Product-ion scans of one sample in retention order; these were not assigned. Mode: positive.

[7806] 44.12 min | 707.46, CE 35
595.48 [1000]
613.35 [108]
609.35 [76]
689.51 [67]
577.64 [37]
521.46 [37]
498.16 [33]
539.46 [33]
690.54 [31]
559.37 [29]
623.33 [25]
675.44 [24]
409.48 [23]
349.18 [22]
395.21 [22]

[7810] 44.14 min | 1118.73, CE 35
1090.58 [1000]
1091.70 [881]
1073.03 [815]
1089.54 [703]
962.57 [701]
1008.72 [700]
779.78 [607]
765.69 [385]
910.95 [385]
795.59 [336]
1000.88 [323]
1088.70 [308]
863.68 [307]
739.63 [301]
913.17 [233]
1052.37 [204]
948.70 [196]
867.89 [174]
682.49 [130]
786.44 [110]
1100.27 [78]

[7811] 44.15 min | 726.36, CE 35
613.54 [1000]
627.55 [678]
651.57 [381]
707.39 [311]
612.89 [276]
596.97 [226]
596.07 [218]
708.25 [216]
631.80 [157]
335.38 [150]
389.06 [145]
436.30 [128]
474.28 [119]
503.14 [116]
611.19 [107]
682.31 [106]
614.54 [87]
645.51 [87]
487.00 [75]
356.18 [72]
632.53 [72]
433.45 [69]

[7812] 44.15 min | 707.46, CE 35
595.48 [1000]
689.64 [79]
609.34 [71]
521.42 [68]
613.61 [64]
577.47 [47]
479.43 [33]
675.30 [31]
559.56 [27]
429.33 [26]
499.64 [25]
455.36 [24]
297.32 [24]
519.86 [23]
341.43 [21]
459.47 [21]

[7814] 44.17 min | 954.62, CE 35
613.59 [1000]
935.94 [258]
872.86 [219]
595.46 [172]
936.70 [152]
825.50 [126]
552.26 [105]
791.50 [94]
551.60 [89]
503.66 [89]
824.29 [84]
479.13 [82]
842.43 [81]
471.46 [80]
807.53 [77]
890.23 [70]
830.24 [70]
660.07 [69]
829.20 [68]
800.25 [65]
313.35 [60]
333.30 [57]

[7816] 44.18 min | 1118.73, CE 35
1091.64 [1000]
732.42 [328]
965.85 [309]
971.77 [258]
500.40 [195]
560.55 [161]
1007.58 [143]
588.68 [139]
519.19 [138]
605.42 [137]
815.33 [132]
441.37 [112]
877.58 [104]
644.41 [96]
1081.89 [96]
1075.63 [74]
1008.98 [74]
563.55 [64]
736.16 [50]
798.84 [50]
930.69 [35]

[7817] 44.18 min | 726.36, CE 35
613.36 [1000]
627.41 [514]
614.67 [244]
611.97 [168]
631.60 [133]
632.64 [124]
596.41 [104]
628.26 [93]
584.41 [91]
515.31 [84]
689.53 [74]
427.92 [72]
329.61 [72]
283.44 [68]
527.65 [62]
669.66 [60]
341.43 [53]
353.27 [52]
487.33 [48]
275.32 [45]
583.30 [39]
692.29 [37]

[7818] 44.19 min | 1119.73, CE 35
1091.59 [1000]
868.71 [469]
1092.46 [457]
1013.72 [398]
936.41 [387]
1008.66 [342]
1051.45 [299]
866.34 [298]
1029.49 [268]
1073.70 [264]
1075.81 [241]
764.21 [240]
883.20 [209]
833.40 [207]
1101.67 [190]
1022.56 [169]
923.52 [162]
736.52 [150]
526.58 [148]
628.31 [135]
540.23 [134]
1056.01 [133]

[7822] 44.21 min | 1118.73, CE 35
1091.92 [1000]
1090.67 [668]
1060.35 [526]
1031.76 [502]
1089.68 [502]
1013.77 [481]
880.80 [439]
896.56 [382]
1076.05 [365]
1088.52 [345]
1074.90 [345]
910.56 [250]
572.51 [248]
722.20 [154]
1008.20 [148]
654.07 [99]

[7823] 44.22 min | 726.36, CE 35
613.51 [1000]
627.56 [715]
677.26 [488]
628.49 [470]
614.43 [375]
596.04 [340]
707.39 [243]
708.44 [232]
233.22 [229]
585.45 [221]
333.35 [194]
351.39 [174]
488.15 [166]
631.91 [154]
486.29 [148]
325.24 [116]
400.98 [112]
612.27 [111]
494.31 [104]
287.27 [100]
698.26 [94]
427.23 [89]

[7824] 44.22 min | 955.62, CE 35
613.40 [1000]
843.54 [477]
826.47 [417]
808.90 [345]
825.46 [325]
698.41 [322]
873.75 [320]
571.37 [317]
817.98 [281]
498.24 [277]
937.31 [236]
768.64 [233]
614.49 [228]
695.50 [216]
345.39 [209]
309.34 [206]
775.45 [200]
694.73 [193]
808.15 [180]
717.70 [159]
807.13 [156]
630.76 [151]

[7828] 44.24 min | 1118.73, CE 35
1091.83 [1000]
1075.71 [434]
676.05 [373]
913.05 [361]
721.59 [287]
727.46 [276]
1008.55 [255]
990.87 [237]
1047.69 [232]
492.30 [217]
881.33 [212]
671.37 [188]
994.60 [164]
874.39 [106]
501.55 [92]
1074.89 [78]
948.59 [63]
876.51 [58]

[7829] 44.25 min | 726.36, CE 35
613.46 [1000]
708.41 [532]
707.33 [399]
627.28 [288]
351.16 [159]
589.35 [117]
596.32 [117]
684.37 [88]
698.38 [83]
333.29 [83]
273.29 [80]
614.56 [80]
628.46 [69]
631.90 [66]
585.64 [62]
551.36 [60]
514.22 [59]
583.24 [59]
473.24 [58]
342.23 [55]
315.36 [49]
632.86 [48]

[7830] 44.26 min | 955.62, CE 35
614.61 [1000]
873.99 [694]
790.48 [673]
874.79 [448]
937.55 [380]
281.17 [305]
831.91 [285]
678.58 [277]
698.88 [276]
792.68 [273]
600.25 [249]
826.18 [249]
643.36 [232]
313.62 [211]
595.46 [206]
739.26 [195]
574.67 [188]
461.42 [179]
446.49 [173]
850.48 [165]
335.15 [164]
938.50 [158]

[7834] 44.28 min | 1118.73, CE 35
1091.59 [1000]
1100.71 [518]
828.60 [320]
1089.72 [275]
1060.75 [268]
477.85 [230]
811.41 [200]
948.91 [198]
1009.36 [193]
1007.90 [187]
910.73 [177]
524.41 [158]
656.51 [151]
1062.80 [145]
736.58 [122]
890.64 [120]
668.62 [114]
554.44 [101]
1075.59 [84]
634.23 [75]
1074.50 [66]
750.21 [58]

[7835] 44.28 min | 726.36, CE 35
613.34 [1000]
707.35 [376]
708.45 [307]
628.57 [222]
631.53 [189]
341.40 [144]
245.33 [132]
301.42 [127]
627.58 [121]
630.35 [117]
596.27 [116]
614.52 [115]
609.30 [111]
667.45 [106]
334.24 [99]
388.25 [88]
595.35 [85]
367.40 [80]
339.37 [79]
297.10 [70]
329.37 [68]
299.44 [60]

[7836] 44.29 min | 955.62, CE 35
498.57 [1000]
613.28 [891]
832.26 [774]
614.35 [709]
815.61 [667]
699.25 [487]
873.86 [403]
808.71 [339]
517.53 [327]
807.21 [289]
874.51 [268]
644.33 [255]
468.49 [244]
270.22 [224]
790.44 [220]
659.81 [211]
667.34 [178]
386.94 [168]
265.83 [139]
494.35 [137]
843.52 [125]
329.29 [120]

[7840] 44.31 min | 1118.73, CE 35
1008.74 [1000]
984.40 [864]
877.50 [684]
623.58 [562]
1088.56 [542]
974.53 [481]
833.56 [438]
1090.52 [368]
781.54 [367]
524.24 [364]
1075.55 [317]
910.03 [285]
775.58 [268]
928.96 [256]
865.71 [195]

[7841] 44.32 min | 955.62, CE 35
937.21 [1000]
614.53 [564]
824.94 [428]
580.25 [330]
807.34 [311]
809.36 [308]
342.85 [297]
862.47 [295]
622.42 [282]
793.90 [259]
790.50 [258]
708.28 [235]
919.50 [224]
659.34 [210]
609.50 [190]
477.82 [167]
874.39 [159]
496.97 [158]
826.77 [143]
504.78 [140]
810.20 [133]
896.95 [130]

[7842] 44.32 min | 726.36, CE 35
613.44 [1000]
707.18 [403]
627.50 [381]
708.61 [244]
614.31 [201]
585.52 [197]
313.34 [183]
395.46 [174]
690.40 [162]
330.44 [161]
592.92 [148]
596.29 [141]
282.87 [134]
608.52 [125]
371.54 [121]
513.70 [104]
405.37 [103]
597.24 [98]
339.63 [92]
314.33 [87]
353.33 [75]
632.56 [75]

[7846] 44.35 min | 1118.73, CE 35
835.38 [1000]
1090.78 [871]
790.94 [690]
397.93 [598]
485.80 [450]
840.41 [411]
1006.72 [346]
754.40 [311]
1008.47 [310]
807.71 [298]
412.70 [283]
1089.72 [271]
1000.67 [239]
921.17 [167]
515.36 [155]
1091.44 [108]

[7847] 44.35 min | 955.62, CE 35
614.61 [1000]
825.49 [663]
588.54 [620]
873.32 [545]
706.40 [364]
875.17 [338]
829.30 [296]
578.78 [265]
420.51 [219]
763.30 [193]
468.61 [184]
937.32 [181]
627.93 [181]
893.45 [174]
775.40 [172]
584.26 [170]
544.38 [147]
341.32 [142]
834.37 [132]
661.12 [126]
513.59 [124]
789.51 [112]

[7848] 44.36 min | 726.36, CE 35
613.60 [1000]
627.41 [796]
364.25 [316]
631.98 [293]
628.67 [271]
708.28 [240]
614.59 [203]
568.20 [191]
227.28 [188]
320.18 [178]
707.47 [171]
585.28 [169]
417.04 [157]
648.34 [155]
612.96 [144]
487.21 [131]
469.46 [117]
640.15 [114]
563.38 [111]
342.50 [100]
540.47 [97]
353.26 [76]

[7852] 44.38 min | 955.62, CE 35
937.52 [1000]
759.22 [846]
874.65 [648]
613.23 [645]
826.42 [601]
697.48 [461]
873.84 [427]
629.61 [409]
716.28 [391]
909.15 [339]
591.50 [336]
494.63 [321]
763.31 [291]
614.75 [288]
328.26 [271]
694.43 [271]
647.42 [236]
919.42 [228]
843.37 [210]
389.36 [207]
751.08 [201]
833.33 [201]

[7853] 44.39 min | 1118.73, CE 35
1023.81 [1000]
1008.32 [576]
962.63 [468]
880.61 [411]
1091.62 [395]
877.49 [380]
560.56 [307]
600.31 [255]
372.44 [243]
799.73 [210]
906.73 [197]
785.46 [177]
1076.01 [174]
784.45 [168]
948.81 [159]
933.72 [150]
668.32 [110]
848.76 [98]
902.41 [87]
765.04 [79]
1061.68 [46]

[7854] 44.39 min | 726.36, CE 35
613.41 [1000]
707.38 [900]
627.53 [885]
708.62 [667]
371.39 [362]
578.63 [324]
614.57 [293]
631.29 [270]
588.67 [226]
551.70 [196]
673.40 [189]
462.09 [159]
628.55 [159]
561.62 [154]
595.99 [132]
651.18 [121]
514.10 [118]
655.44 [111]
585.47 [108]
487.13 [103]
329.26 [99]
689.47 [98]

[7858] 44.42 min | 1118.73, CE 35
1090.59 [1000]
895.63 [683]
648.43 [544]
1075.58 [398]
1057.93 [361]
600.26 [355]
1091.74 [350]
657.50 [347]
877.60 [339]
1060.05 [329]
482.10 [318]
1100.47 [310]
892.78 [281]
1008.52 [268]
962.46 [172]
634.68 [165]
702.14 [139]
587.70 [138]
915.33 [125]
762.37 [124]
956.67 [118]
774.40 [104]

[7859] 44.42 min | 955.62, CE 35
614.05 [1000]
937.32 [866]
614.82 [373]
826.30 [330]
677.34 [313]
873.87 [226]
793.64 [220]
825.39 [196]
808.64 [159]
497.27 [156]
809.34 [156]
475.13 [153]
532.11 [135]
432.48 [135]
660.05 [130]
880.37 [124]
468.36 [123]
807.69 [111]
610.30 [95]
874.58 [94]
831.29 [85]
498.69 [81]

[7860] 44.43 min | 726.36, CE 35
613.38 [1000]
627.54 [687]
611.73 [216]
708.21 [213]
682.38 [193]
680.17 [143]
595.46 [137]
459.26 [135]
614.46 [120]
698.68 [117]
415.30 [106]
584.48 [99]
628.28 [95]
425.62 [84]
708.84 [84]
261.33 [72]
606.32 [69]
557.86 [64]
511.49 [57]
259.07 [55]
471.10 [52]
315.03 [51]

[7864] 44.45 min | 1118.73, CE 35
1008.31 [1000]
907.85 [730]
1091.58 [564]
962.50 [478]
747.28 [450]
971.41 [364]
1090.03 [327]
618.81 [261]
994.71 [255]
1013.85 [244]
1030.26 [200]
640.32 [194]
880.73 [192]
1061.70 [164]
613.44 [164]
948.40 [133]
877.37 [101]
911.45 [84]
1075.83 [54]

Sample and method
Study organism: Brassica oleracea var. capitata
Mass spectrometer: LTQ-FT (Thermo Fisher Scientific)
This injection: cultivar: YR Seisyun; treatment: 6t compost; tissue: leaf; organism: Brassica oleracea var. capitata
Dataset: Effect of compost for cabbage metabolites
